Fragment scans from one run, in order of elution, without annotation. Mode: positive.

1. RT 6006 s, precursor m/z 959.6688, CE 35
++++ [above 60% of base peak]: 941.7736, 885.5572, 669.1909
+++ [25-60%]: 941.1145, 701.7511, 681.6995, 483.4587, 459.3945, 432.1174, 295.3036

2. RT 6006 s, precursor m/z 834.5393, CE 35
++++ [above 60% of base peak]: 818.2355, 817.4600, 574.6009
+++ [25-60%]: 800.5812, 775.5197, 592.3841, 591.4091, 335.3122, 314.3335
++ [5-25%]: 777.4633

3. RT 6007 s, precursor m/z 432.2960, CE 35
++++ [above 60% of base peak]: 414.1900
++ [5-25%]: 415.0829, 396.3203, 373.8186, 341.0344, 329.2295, 309.3404, 264.0892, 194.8033, 136.9437

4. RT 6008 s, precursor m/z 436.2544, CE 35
++++ [above 60% of base peak]: 418.3317, 417.4013
+++ [25-60%]: 378.4678, 348.2750
++ [5-25%]: 419.6903, 395.0151, 324.1611, 307.0879, 277.0444, 239.2069

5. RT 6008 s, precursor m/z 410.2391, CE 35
++++ [above 60% of base peak]: 392.3041, 391.3602
+++ [25-60%]: 364.2932, 352.1097
++ [5-25%]: 366.3224, 353.8777, 352.8063, 311.0720, 307.3236, 185.9354

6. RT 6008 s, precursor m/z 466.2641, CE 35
++++ [above 60% of base peak]: 448.5369
+++ [25-60%]: 447.6586, 431.0352
++ [5-25%]: 408.4703, 407.3847, 406.3034, 392.3341, 323.1469, 253.2782, 141.0602

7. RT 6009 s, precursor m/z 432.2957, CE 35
++++ [above 60% of base peak]: 414.0389
+++ [25-60%]: 374.1717, 320.1517, 180.8956
++ [5-25%]: 417.8872, 414.6852, 413.4140, 386.4278, 344.0499, 334.3525

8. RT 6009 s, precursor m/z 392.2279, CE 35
++++ [above 60% of base peak]: 374.2270
+++ [25-60%]: 334.0010
++ [5-25%]: 373.2346, 356.2922, 329.3590, 317.1641, 275.8051, 232.2921, 211.1735, 162.0853

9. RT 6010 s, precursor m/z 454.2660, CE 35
++++ [above 60% of base peak]: 436.3956
+++ [25-60%]: 437.2939, 266.1880
++ [5-25%]: 423.3392, 418.3933, 402.7065, 394.4055, 366.4131, 351.0725, 308.2802

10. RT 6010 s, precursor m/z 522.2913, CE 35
++++ [above 60% of base peak]: 504.3880
+++ [25-60%]: 503.3361, 486.7348, 462.3906
++ [5-25%]: 476.3436, 475.2153, 461.5017, 459.5181, 434.4603, 191.1796

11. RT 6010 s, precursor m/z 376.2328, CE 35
++++ [above 60% of base peak]: 358.3625
+++ [25-60%]: 330.1081
++ [5-25%]: 359.4285, 357.2978, 319.2419, 313.0030, 247.8226, 208.2524, 179.1523, 123.0736

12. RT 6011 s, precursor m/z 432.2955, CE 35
++++ [above 60% of base peak]: 414.4552
+++ [25-60%]: 413.6570
++ [5-25%]: 404.2638, 396.3736, 389.3239, 386.2667, 342.2383, 305.2437, 249.2865, 152.9822

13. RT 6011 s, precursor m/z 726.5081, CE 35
++++ [above 60% of base peak]: 708.7651, 597.6104
+++ [25-60%]: 709.3856, 695.1635, 690.7585, 481.3983
++ [5-25%]: 691.4699, 677.3050, 664.6872, 638.5462

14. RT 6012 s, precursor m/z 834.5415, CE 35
++++ [above 60% of base peak]: 817.2979, 591.3793, 573.4592
+++ [25-60%]: 799.3655, 539.2137, 335.2116, 313.2307
++ [5-25%]: 816.5933, 745.6392, 561.2527

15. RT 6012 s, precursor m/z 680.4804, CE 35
++++ [above 60% of base peak]: 662.4799, 620.5667
+++ [25-60%]: 661.4873, 645.2881, 622.6137, 606.6099, 564.1129
++ [5-25%]: 649.3506, 568.2143, 562.3890

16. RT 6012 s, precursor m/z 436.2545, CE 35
++++ [above 60% of base peak]: 418.4026, 417.3617
+++ [25-60%]: 376.2351
++ [5-25%]: 400.2487, 393.2469, 390.2960, 378.2809, 374.3127, 319.3604, 235.0656

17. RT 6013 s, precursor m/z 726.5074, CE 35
++++ [above 60% of base peak]: 709.2861, 708.4647, 597.5655
+++ [25-60%]: 707.5129, 695.1993, 691.3333, 665.8785, 652.3984, 275.3448, 266.9536

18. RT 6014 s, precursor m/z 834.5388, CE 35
++++ [above 60% of base peak]: 817.4567, 591.2311, 573.5645
+++ [25-60%]: 816.7466, 799.2847, 561.3267, 539.0903, 335.2997, 313.3871
++ [5-25%]: 745.5779

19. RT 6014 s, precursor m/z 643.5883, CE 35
++++ [above 60% of base peak]: 626.3917
+++ [25-60%]: 627.3930
++ [5-25%]: 609.3915, 608.3111, 601.4834, 600.5689, 591.1864, 586.7849, 584.2993, 481.5360

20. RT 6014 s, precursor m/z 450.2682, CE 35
++++ [above 60% of base peak]: 432.4411
++ [5-25%]: 433.1430, 431.7116, 414.6759, 392.3389, 391.3925, 390.2540, 388.2494, 362.3688, 165.1387

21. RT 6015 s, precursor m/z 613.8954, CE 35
++++ [above 60% of base peak]: 595.4349
+++ [25-60%]: 596.3631, 555.3395, 553.5256
++ [5-25%]: 567.4788, 499.3076, 455.3931, 441.1290, 423.3342, 291.3195

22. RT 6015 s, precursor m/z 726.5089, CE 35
++++ [above 60% of base peak]: 708.7360, 707.9234, 597.4367
+++ [25-60%]: 709.5892, 695.2847, 691.4586, 673.3632, 662.3300
++ [5-25%]: 677.2040, 654.8591

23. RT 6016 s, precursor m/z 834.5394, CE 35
++++ [above 60% of base peak]: 817.4409, 816.7604, 799.3371, 573.4401, 313.3392
+++ [25-60%]: 591.4600, 561.3548, 539.3069, 335.2295
++ [5-25%]: 815.8483

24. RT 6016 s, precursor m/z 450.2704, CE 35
++++ [above 60% of base peak]: 432.2640
+++ [25-60%]: 433.1774, 414.8295
++ [5-25%]: 418.8847, 404.2827, 401.0908, 392.3876, 391.6732, 390.2568, 168.8585

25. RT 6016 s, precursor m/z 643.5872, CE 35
++++ [above 60% of base peak]: 627.6652, 626.7066
+++ [25-60%]: 609.1594, 601.4525
++ [5-25%]: 598.4340, 587.3618, 570.5090, 512.5611, 474.3973, 311.3690

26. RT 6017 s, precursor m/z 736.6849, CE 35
++++ [above 60% of base peak]: 719.2224, 718.4298, 701.3136
+++ [25-60%]: 705.4730, 690.1855, 676.5399
++ [5-25%]: 719.8391, 682.9511, 648.4763, 606.4050

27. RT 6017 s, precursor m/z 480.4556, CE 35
++++ [above 60% of base peak]: 463.0081, 462.3237
+++ [25-60%]: 445.0284, 422.3471, 420.2661, 308.1839
++ [5-25%]: 444.1893, 421.3276, 392.3471, 282.9295

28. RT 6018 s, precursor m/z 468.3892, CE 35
++++ [above 60% of base peak]: 451.3295
++ [5-25%]: 450.4584
+ [below 5%]: 283.2163

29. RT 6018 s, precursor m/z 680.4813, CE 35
++++ [above 60% of base peak]: 662.3961
+++ [25-60%]: 620.4944
++ [5-25%]: 663.4440, 661.2877, 645.4940, 622.3096, 606.2911, 450.7822, 448.2734, 406.4894

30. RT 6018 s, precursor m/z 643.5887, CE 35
++++ [above 60% of base peak]: 626.6692
++ [5-25%]: 627.4855, 626.0536, 595.2314, 584.6821, 556.4327, 456.7766, 426.7363, 413.1899, 337.4006

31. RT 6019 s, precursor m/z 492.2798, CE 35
++++ [above 60% of base peak]: 474.4041
+++ [25-60%]: 434.3977
++ [5-25%]: 475.2919, 473.2401, 457.0688, 456.2947, 446.2719, 433.3023, 432.4301, 404.2763

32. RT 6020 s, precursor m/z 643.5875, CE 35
++++ [above 60% of base peak]: 625.5847, 585.5925
+++ [25-60%]: 626.5795, 599.5010, 583.3101, 555.4849, 511.1453, 325.2394
++ [5-25%]: 607.9012, 222.7757

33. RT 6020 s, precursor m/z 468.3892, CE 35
++++ [above 60% of base peak]: 451.3211
++ [5-25%]: 450.4356
+ [below 5%]: 433.1006

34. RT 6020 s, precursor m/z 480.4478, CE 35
++++ [above 60% of base peak]: 462.3249
+++ [25-60%]: 463.2049, 420.2148
++ [5-25%]: 452.1673, 445.2956, 444.3114, 434.2946, 422.3699, 378.1546, 362.3558

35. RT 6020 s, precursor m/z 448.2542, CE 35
++++ [above 60% of base peak]: 430.4153
+++ [25-60%]: 412.8736
++ [5-25%]: 431.1449, 402.2045, 390.3271, 389.4450, 384.7213, 284.8789, 264.2462, 213.1674

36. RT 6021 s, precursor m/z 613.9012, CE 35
++++ [above 60% of base peak]: 595.5226
+++ [25-60%]: 555.5587, 553.3557
++ [5-25%]: 596.4664, 578.2929, 525.1108, 499.4897, 481.0986, 397.3606, 381.2393

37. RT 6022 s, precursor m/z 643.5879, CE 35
++++ [above 60% of base peak]: 625.5009
+++ [25-60%]: 599.4034, 583.5486, 555.3362
++ [5-25%]: 585.4753, 581.7740, 569.4519, 527.2825, 495.4645, 371.7630

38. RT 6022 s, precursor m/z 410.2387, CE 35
++++ [above 60% of base peak]: 392.4091, 391.4182
++ [5-25%]: 382.2044, 374.1140, 368.4201, 356.3205, 344.2855, 333.3915, 297.9467, 294.1712

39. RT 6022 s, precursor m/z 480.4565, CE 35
++++ [above 60% of base peak]: 462.2456, 444.7442
+++ [25-60%]: 463.3547, 420.3573, 392.8674
++ [5-25%]: 436.5169, 427.0407, 422.2082, 421.4760, 418.4493

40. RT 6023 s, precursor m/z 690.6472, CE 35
++++ [above 60% of base peak]: 672.5122, 630.5089
+++ [25-60%]: 673.3819, 654.1619, 653.2682, 637.0402, 619.3757, 616.3116, 489.2858, 461.3615

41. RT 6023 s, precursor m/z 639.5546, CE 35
++++ [above 60% of base peak]: 621.3829
+++ [25-60%]: 579.2730, 389.2560, 371.3074
++ [5-25%]: 611.3869, 592.8719, 581.3413, 406.8104, 369.2348, 311.3741

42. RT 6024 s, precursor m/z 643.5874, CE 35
++++ [above 60% of base peak]: 625.4475
+++ [25-60%]: 585.5418
++ [5-25%]: 626.3939, 599.4331, 583.5558, 569.4172, 513.3438, 511.2045, 497.4441, 439.2735

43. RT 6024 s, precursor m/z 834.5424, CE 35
++++ [above 60% of base peak]: 819.1376, 575.5777, 539.3119, 313.2766
+++ [25-60%]: 801.5547, 563.2432
++ [5-25%]: 817.9774, 800.9165, 783.2292, 541.1576

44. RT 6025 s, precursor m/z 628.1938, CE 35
++++ [above 60% of base peak]: 610.5026, 375.2711
+++ [25-60%]: 609.5844, 451.3632, 374.4105, 351.2169
++ [5-25%]: 611.3779, 565.0150, 528.1255, 393.1072

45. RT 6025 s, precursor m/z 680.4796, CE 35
++++ [above 60% of base peak]: 662.4590
+++ [25-60%]: 620.3779
++ [5-25%]: 664.2623, 663.1981, 661.5786, 648.5482, 618.8466, 578.1546, 363.3765, 236.2110

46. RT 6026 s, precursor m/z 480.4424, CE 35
++++ [above 60% of base peak]: 462.3674
+++ [25-60%]: 463.2646
++ [5-25%]: 445.1703, 444.2603, 420.3234, 405.9457, 393.2713, 392.4413, 364.3041, 293.3160

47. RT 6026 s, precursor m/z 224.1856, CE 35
++++ [above 60% of base peak]: 182.8737
++ [5-25%]: 200.8184

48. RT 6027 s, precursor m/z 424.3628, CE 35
++++ [above 60% of base peak]: 406.3193
+++ [25-60%]: 366.3086
++ [5-25%]: 396.3885, 383.1254, 382.3528, 379.1250, 378.1442, 368.2935, 267.1810, 167.8860

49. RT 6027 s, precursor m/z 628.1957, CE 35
++++ [above 60% of base peak]: 610.5572, 375.2488
+++ [25-60%]: 609.3720, 374.2309
++ [5-25%]: 583.5215, 569.5037, 568.2339, 449.2767, 393.1774, 376.3121

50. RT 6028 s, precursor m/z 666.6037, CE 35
++++ [above 60% of base peak]: 648.5543, 311.3489
+++ [25-60%]: 631.3681, 606.4257
++ [5-25%]: 649.5625, 610.5898, 592.4045, 578.3475, 536.1381, 464.4612

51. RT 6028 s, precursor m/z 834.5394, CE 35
++++ [above 60% of base peak]: 819.1242, 575.5544, 539.3762, 337.3047, 313.2304
+++ [25-60%]: 563.3603
++ [5-25%]: 801.6339, 800.9210, 591.3297, 540.9473

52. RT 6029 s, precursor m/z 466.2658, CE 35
++++ [above 60% of base peak]: 448.4398, 447.6723
+++ [25-60%]: 431.1384, 430.3708, 420.2195, 406.3026
++ [5-25%]: 449.3079, 435.1208, 422.4805, 348.2716

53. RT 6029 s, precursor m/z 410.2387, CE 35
++++ [above 60% of base peak]: 392.3780, 391.2842
++ [5-25%]: 381.4638, 369.2326, 364.3307, 352.2024, 351.4043, 340.1001, 325.3611, 254.2520

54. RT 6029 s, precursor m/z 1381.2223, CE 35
++++ [above 60% of base peak]: 1363.0311, 1054.1765
+++ [25-60%]: 1306.9436, 1143.7462, 1060.3601, 1051.2473, 643.5404, 536.2023, 429.9408, 422.2050

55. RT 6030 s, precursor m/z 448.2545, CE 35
++++ [above 60% of base peak]: 430.3530
+++ [25-60%]: 389.3870
++ [5-25%]: 431.1471, 429.2720, 413.0063, 412.2568, 398.9451, 390.2976, 371.1795, 360.2392

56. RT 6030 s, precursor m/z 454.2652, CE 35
++++ [above 60% of base peak]: 436.1999
+++ [25-60%]: 394.2852
++ [5-25%]: 437.0116, 423.2671, 408.1555, 401.0773, 380.3465, 366.3214, 308.0908, 296.2741

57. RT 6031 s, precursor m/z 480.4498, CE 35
++++ [above 60% of base peak]: 462.3875
+++ [25-60%]: 463.2707, 444.6945, 420.3381
++ [5-25%]: 427.1610, 422.4328, 392.1662, 362.1741, 307.2802, 166.9868

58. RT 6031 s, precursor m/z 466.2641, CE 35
++++ [above 60% of base peak]: 448.3662
+++ [25-60%]: 447.5322, 431.1823, 406.3759
++ [5-25%]: 449.3801, 430.2542, 420.3528, 404.8357, 295.2482, 168.9810

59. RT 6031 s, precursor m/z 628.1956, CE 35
++++ [above 60% of base peak]: 375.2148
+++ [25-60%]: 610.4592, 609.4772, 569.5272, 516.3251, 374.3144
++ [5-25%]: 583.3195, 552.8876, 539.5572, 526.6772

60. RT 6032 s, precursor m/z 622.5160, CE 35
++++ [above 60% of base peak]: 604.5236
+++ [25-60%]: 586.4879, 564.5274, 562.4359
++ [5-25%]: 590.8264, 576.5073, 508.3657, 474.5249, 376.3049, 333.0697

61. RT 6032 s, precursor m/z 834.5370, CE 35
++++ [above 60% of base peak]: 818.3665, 817.5322, 574.6241
+++ [25-60%]: 800.4341, 592.4562, 591.6317, 573.4948, 562.4299, 540.2000, 313.1915

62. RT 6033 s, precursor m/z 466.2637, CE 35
++++ [above 60% of base peak]: 448.3674
+++ [25-60%]: 406.3316
++ [5-25%]: 449.2885, 447.4035, 430.9725, 430.0927, 408.3656, 392.4760, 350.4044, 252.8802

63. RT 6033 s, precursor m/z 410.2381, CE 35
++++ [above 60% of base peak]: 392.3679, 391.3148
++ [5-25%]: 393.0624, 374.4238, 352.3669, 348.3549, 322.1865, 318.1462, 308.3214, 271.1408

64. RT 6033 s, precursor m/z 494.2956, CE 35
++++ [above 60% of base peak]: 476.4141
+++ [25-60%]: 477.2180
++ [5-25%]: 475.0672, 458.7729, 448.2030, 436.2718, 434.4756, 416.7981, 406.2425, 392.4825

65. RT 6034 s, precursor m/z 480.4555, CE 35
++++ [above 60% of base peak]: 463.2368, 462.3604
+++ [25-60%]: 422.2689
++ [5-25%]: 449.1090, 445.1903, 444.3941, 423.3185, 420.8081, 392.2311, 251.7320

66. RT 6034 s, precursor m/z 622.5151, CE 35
++++ [above 60% of base peak]: 604.4365
+++ [25-60%]: 605.2314, 587.1403, 576.5504, 562.4089, 547.1759, 523.1193
++ [5-25%]: 594.4163, 563.5418, 466.7852

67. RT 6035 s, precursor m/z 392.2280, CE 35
++++ [above 60% of base peak]: 374.3846
+++ [25-60%]: 375.3558
++ [5-25%]: 372.7733, 364.2216, 356.1787, 351.1058, 350.4129, 348.3469, 219.0759, 200.9241

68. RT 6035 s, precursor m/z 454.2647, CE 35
++++ [above 60% of base peak]: 436.3399
+++ [25-60%]: 437.1936, 394.2395
++ [5-25%]: 435.4847, 423.2835, 408.3174, 396.3368, 391.2725, 374.1497, 352.1054

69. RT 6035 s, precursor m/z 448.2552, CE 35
++++ [above 60% of base peak]: 431.0483, 430.3133, 390.4204
+++ [25-60%]: 413.2818, 384.8718
++ [5-25%]: 396.9808, 394.6812, 374.1053, 353.0128, 213.1854

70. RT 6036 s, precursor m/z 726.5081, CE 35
++++ [above 60% of base peak]: 597.4858
+++ [25-60%]: 708.5974, 707.8367, 690.6288, 647.2103, 592.3383
++ [5-25%]: 695.2893, 673.4769, 596.2105, 462.3925

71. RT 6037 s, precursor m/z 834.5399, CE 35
++++ [above 60% of base peak]: 817.0829, 591.2988, 573.5604
+++ [25-60%]: 799.3334, 539.1447, 335.3700, 313.3436
++ [5-25%]: 781.3239, 745.3292, 561.2499

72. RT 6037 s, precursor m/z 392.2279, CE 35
++++ [above 60% of base peak]: 374.4338
+++ [25-60%]: 330.3093
++ [5-25%]: 377.1411, 364.2450, 358.4236, 351.0312, 347.0408, 333.9007, 256.2144, 139.8692

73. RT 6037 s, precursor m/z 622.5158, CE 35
++++ [above 60% of base peak]: 604.3661
+++ [25-60%]: 564.5751, 562.1868
++ [5-25%]: 548.4775, 505.8855, 486.3906, 476.7590, 392.1197, 378.2859, 304.3237

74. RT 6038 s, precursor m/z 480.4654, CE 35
++++ [above 60% of base peak]: 463.4884, 462.2076
+++ [25-60%]: 462.8595, 444.2533, 422.3138, 420.3477
++ [5-25%]: 445.0669, 403.4771, 392.0656, 380.3818

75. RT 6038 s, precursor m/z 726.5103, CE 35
++++ [above 60% of base peak]: 708.4820
+++ [25-60%]: 709.3815, 597.7339, 597.0536
++ [5-25%]: 691.4131, 667.5402, 665.5097, 663.3547, 626.8279, 610.4252

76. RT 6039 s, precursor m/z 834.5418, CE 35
++++ [above 60% of base peak]: 817.3768, 591.2236, 573.3984
+++ [25-60%]: 816.6540, 561.0977, 335.3143, 313.3146
++ [5-25%]: 799.6111, 781.4625, 539.3037

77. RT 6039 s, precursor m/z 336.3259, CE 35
++++ [above 60% of base peak]: 319.3763
+++ [25-60%]: 318.3192
++ [5-25%]: 308.1168, 278.1515, 248.0268, 226.1108, 209.0770, 195.1277, 175.0836, 167.8751

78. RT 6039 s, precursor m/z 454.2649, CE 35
++++ [above 60% of base peak]: 436.2720
+++ [25-60%]: 437.0809, 418.4012, 408.2297, 396.4344
++ [5-25%]: 435.4339, 419.4166, 409.1271, 394.1507, 322.8908

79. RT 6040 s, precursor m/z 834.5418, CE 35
++++ [above 60% of base peak]: 575.4045, 313.2431
+++ [25-60%]: 819.2071, 801.6203, 563.2429, 539.3254, 337.3874
++ [5-25%]: 818.3437, 593.3433, 573.4189

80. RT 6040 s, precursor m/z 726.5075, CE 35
++++ [above 60% of base peak]: 708.6343
+++ [25-60%]: 709.4600, 672.5719, 668.3862, 666.3384, 645.6841, 597.4656
++ [5-25%]: 707.8336, 690.9612, 681.5004

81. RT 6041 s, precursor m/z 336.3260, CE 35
++++ [above 60% of base peak]: 319.2894, 301.2838
+++ [25-60%]: 318.2271
++ [5-25%]: 280.2089, 261.3192, 260.2702, 254.3089, 224.1944, 221.0514, 198.1304

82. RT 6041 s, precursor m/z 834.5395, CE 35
++++ [above 60% of base peak]: 817.3082, 591.2422, 573.4525, 313.3320
+++ [25-60%]: 799.5002, 561.2513, 539.2295, 335.2656
++ [5-25%]: 816.5954, 745.5404

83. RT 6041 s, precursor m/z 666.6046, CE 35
++++ [above 60% of base peak]: 649.5013
+++ [25-60%]: 607.4181, 311.3551
++ [5-25%]: 650.4828, 623.4747, 609.5297, 593.6923, 579.4943, 479.5675, 403.4238

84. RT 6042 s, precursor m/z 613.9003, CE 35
++++ [above 60% of base peak]: 595.4453
+++ [25-60%]: 596.4612, 577.7166, 555.5063, 525.2656, 483.1973, 441.0856, 369.2789
++ [5-25%]: 557.0367, 351.2917

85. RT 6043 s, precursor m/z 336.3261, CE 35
++++ [above 60% of base peak]: 319.2651
+++ [25-60%]: 318.2217, 301.3105
++ [5-25%]: 336.3278, 278.2899, 277.0767, 260.1471, 231.1125, 224.2415, 210.0868

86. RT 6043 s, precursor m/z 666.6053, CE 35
++++ [above 60% of base peak]: 649.4899
+++ [25-60%]: 625.4898, 609.4543, 579.4403, 549.3226, 537.3913, 479.3271, 435.4183, 421.0900, 363.2603

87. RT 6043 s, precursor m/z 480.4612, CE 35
++++ [above 60% of base peak]: 462.4271
+++ [25-60%]: 463.2345, 420.2704
++ [5-25%]: 453.0944, 444.3257, 436.2962, 434.4976, 426.8947, 422.1814, 392.4667

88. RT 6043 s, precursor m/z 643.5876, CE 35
++++ [above 60% of base peak]: 626.4620, 457.4484, 363.1528
+++ [25-60%]: 627.2520
++ [5-25%]: 608.7874, 608.0977, 586.6782, 556.5712, 514.2550, 307.0315

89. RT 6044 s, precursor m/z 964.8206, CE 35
++++ [above 60% of base peak]: 946.7663
+++ [25-60%]: 876.7884, 834.3001, 797.7335, 760.7614, 689.4039, 629.7510, 591.3718
++ [5-25%]: 808.6414, 474.4789

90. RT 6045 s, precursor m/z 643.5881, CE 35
++++ [above 60% of base peak]: 625.5380
++ [5-25%]: 626.3931, 585.7064, 583.5303, 548.3110, 511.4167, 457.3980, 363.1658, 335.3202, 297.2178

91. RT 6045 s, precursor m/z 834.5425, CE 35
++++ [above 60% of base peak]: 575.5251, 313.2638
+++ [25-60%]: 819.2169, 818.3284, 801.3204, 539.1887, 337.3180
++ [5-25%]: 593.4022, 563.2552, 335.3161

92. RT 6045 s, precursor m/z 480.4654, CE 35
++++ [above 60% of base peak]: 462.3471
+++ [25-60%]: 463.3376
++ [5-25%]: 444.2119, 436.3827, 434.4157, 422.3806, 421.3901, 420.2063, 402.8041, 197.1268

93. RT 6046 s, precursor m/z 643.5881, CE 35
++++ [above 60% of base peak]: 626.5117, 363.2783
+++ [25-60%]: 627.6368, 608.3364
++ [5-25%]: 609.3488, 600.3167, 591.1887, 586.4885, 457.4752, 335.8936

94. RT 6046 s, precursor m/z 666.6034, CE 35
++++ [above 60% of base peak]: 649.3854
+++ [25-60%]: 607.4167, 311.3380
++ [5-25%]: 631.5415, 593.2498, 579.2895, 551.3937, 495.2400, 312.3291, 255.1537

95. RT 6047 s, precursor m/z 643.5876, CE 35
++++ [above 60% of base peak]: 625.3870
+++ [25-60%]: 626.5144, 607.4451, 585.4672, 583.2697
++ [5-25%]: 599.6619, 527.4475, 457.3351, 424.9911, 399.2088

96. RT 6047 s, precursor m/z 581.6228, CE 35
++++ [above 60% of base peak]: 563.4328
+++ [25-60%]: 564.4247, 550.3479, 523.4265, 521.3869
++ [5-25%]: 562.6730, 546.8953, 507.3455, 493.2437, 409.3073

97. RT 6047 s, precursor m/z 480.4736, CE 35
++++ [above 60% of base peak]: 462.3294
+++ [25-60%]: 463.1818, 444.9923, 420.3239
++ [5-25%]: 443.8850, 426.9123, 422.4389, 421.4338, 393.4170, 307.8987

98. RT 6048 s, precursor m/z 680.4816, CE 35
++++ [above 60% of base peak]: 662.5558
+++ [25-60%]: 649.1737, 620.4758
++ [5-25%]: 661.9086, 644.8489, 631.0993, 624.3810, 564.3634, 550.5036, 507.0496

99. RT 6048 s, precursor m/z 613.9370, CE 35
++++ [above 60% of base peak]: 596.4871, 595.4124, 511.2919
+++ [25-60%]: 553.3540, 423.2725, 367.2429
++ [5-25%]: 568.7432, 555.3962, 539.3399, 293.1202

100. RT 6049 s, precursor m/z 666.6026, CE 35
++++ [above 60% of base peak]: 648.3723
+++ [25-60%]: 630.8502
++ [5-25%]: 649.2856, 606.5215, 603.1013, 592.5909, 579.3284, 578.3315, 543.4243, 520.6550

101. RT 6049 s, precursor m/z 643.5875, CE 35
++++ [above 60% of base peak]: 625.4251
+++ [25-60%]: 555.4719, 336.2917
++ [5-25%]: 597.2834, 585.5651, 583.5325, 529.5130, 513.0886, 383.2506, 371.2327

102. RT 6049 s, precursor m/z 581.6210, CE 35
++++ [above 60% of base peak]: 563.3806
+++ [25-60%]: 564.2149, 545.3804, 521.5029, 493.2632
++ [5-25%]: 550.3597, 523.2717, 449.3203, 423.3543, 419.2950

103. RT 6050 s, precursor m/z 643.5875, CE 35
++++ [above 60% of base peak]: 627.3394, 626.4000
+++ [25-60%]: 608.9409, 576.9550, 545.2318
++ [5-25%]: 601.4240, 600.4562, 586.6233, 585.6389, 556.5076

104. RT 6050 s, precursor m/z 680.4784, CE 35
++++ [above 60% of base peak]: 662.4398
+++ [25-60%]: 661.5029, 644.8430, 621.3760, 606.4095
++ [5-25%]: 622.4419, 620.5016, 608.4551, 548.3758, 249.1441

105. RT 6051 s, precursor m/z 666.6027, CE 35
++++ [above 60% of base peak]: 648.3655
+++ [25-60%]: 649.4386, 606.5369
++ [5-25%]: 631.4875, 630.4716, 610.3527, 594.1641, 536.1664, 362.3052, 336.0519

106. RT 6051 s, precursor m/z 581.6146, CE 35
++++ [above 60% of base peak]: 563.5793
+++ [25-60%]: 550.3604, 545.4518, 521.3459
++ [5-25%]: 562.8674, 535.4142, 523.2672, 493.4391, 423.1899, 379.2128

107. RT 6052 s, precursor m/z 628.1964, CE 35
++++ [above 60% of base peak]: 610.4034, 609.4822, 375.1967
+++ [25-60%]: 515.7534, 392.3129, 374.2554
++ [5-25%]: 567.2445, 563.7043, 393.1578, 391.4735

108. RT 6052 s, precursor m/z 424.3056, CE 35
++++ [above 60% of base peak]: 406.2769
+++ [25-60%]: 405.4481
++ [5-25%]: 365.9566, 364.3860, 360.7003, 337.0550, 324.1825, 210.9823, 185.1671, 177.8846

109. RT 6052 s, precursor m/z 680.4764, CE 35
++++ [above 60% of base peak]: 662.4301
+++ [25-60%]: 620.4566
++ [5-25%]: 608.3541, 606.4637, 578.4876, 562.4622, 521.5604, 492.4782, 466.1487, 434.2865

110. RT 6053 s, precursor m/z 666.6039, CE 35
++++ [above 60% of base peak]: 648.4776
+++ [25-60%]: 606.5121, 311.2734
++ [5-25%]: 630.6011, 599.5571, 548.5490, 520.5797, 476.2855, 406.4362, 403.4587

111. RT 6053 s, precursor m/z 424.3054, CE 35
++++ [above 60% of base peak]: 406.3620, 368.0586
+++ [25-60%]: 407.4729, 405.3458, 396.7382
++ [5-25%]: 376.8602, 365.4350, 229.2249, 226.1074, 195.0018

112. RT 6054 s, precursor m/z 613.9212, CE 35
++++ [above 60% of base peak]: 595.3862
+++ [25-60%]: 596.3298, 555.4735
++ [5-25%]: 569.4362, 539.3702, 525.3081, 497.3466, 483.1632, 441.2637, 369.1541

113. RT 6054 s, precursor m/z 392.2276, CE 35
++++ [above 60% of base peak]: 374.2920
+++ [25-60%]: 375.1527, 334.3197, 221.1956
++ [5-25%]: 373.1601, 335.4052, 330.3972, 292.0894, 264.2678, 250.0840

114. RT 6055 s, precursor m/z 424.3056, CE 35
++++ [above 60% of base peak]: 406.3062
+++ [25-60%]: 405.2740, 362.3813, 336.8776
++ [5-25%]: 388.2835, 378.3567, 366.1764, 334.3669, 322.8686, 279.0101

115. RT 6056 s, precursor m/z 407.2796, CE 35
++++ [above 60% of base peak]: 389.2978, 349.2558
+++ [25-60%]: 149.0220
++ [5-25%]: 371.3329, 362.7775, 361.2538, 347.3420, 345.2796, 337.3535, 319.3542

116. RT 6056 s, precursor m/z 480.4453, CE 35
++++ [above 60% of base peak]: 462.3785
+++ [25-60%]: 463.1871, 420.3995
++ [5-25%]: 445.2449, 444.3578, 434.4015, 423.4210, 422.2923, 406.4041, 253.7515

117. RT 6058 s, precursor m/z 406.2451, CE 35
++++ [above 60% of base peak]: 389.1920, 349.2755
+++ [25-60%]: 347.2987, 279.0282
++ [5-25%]: 390.0888, 363.2879, 345.4119, 319.1547, 167.0104, 149.0596

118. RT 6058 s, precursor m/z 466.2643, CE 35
++++ [above 60% of base peak]: 448.4814
+++ [25-60%]: 447.8362, 431.3788, 406.3824
++ [5-25%]: 447.2105, 420.3359, 408.4968, 407.3603, 364.3879, 306.0270

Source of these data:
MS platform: LTQ-FT (Thermo Fisher Scientific)
Run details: blank or medium control
Project: LC-MS analysis of parsley
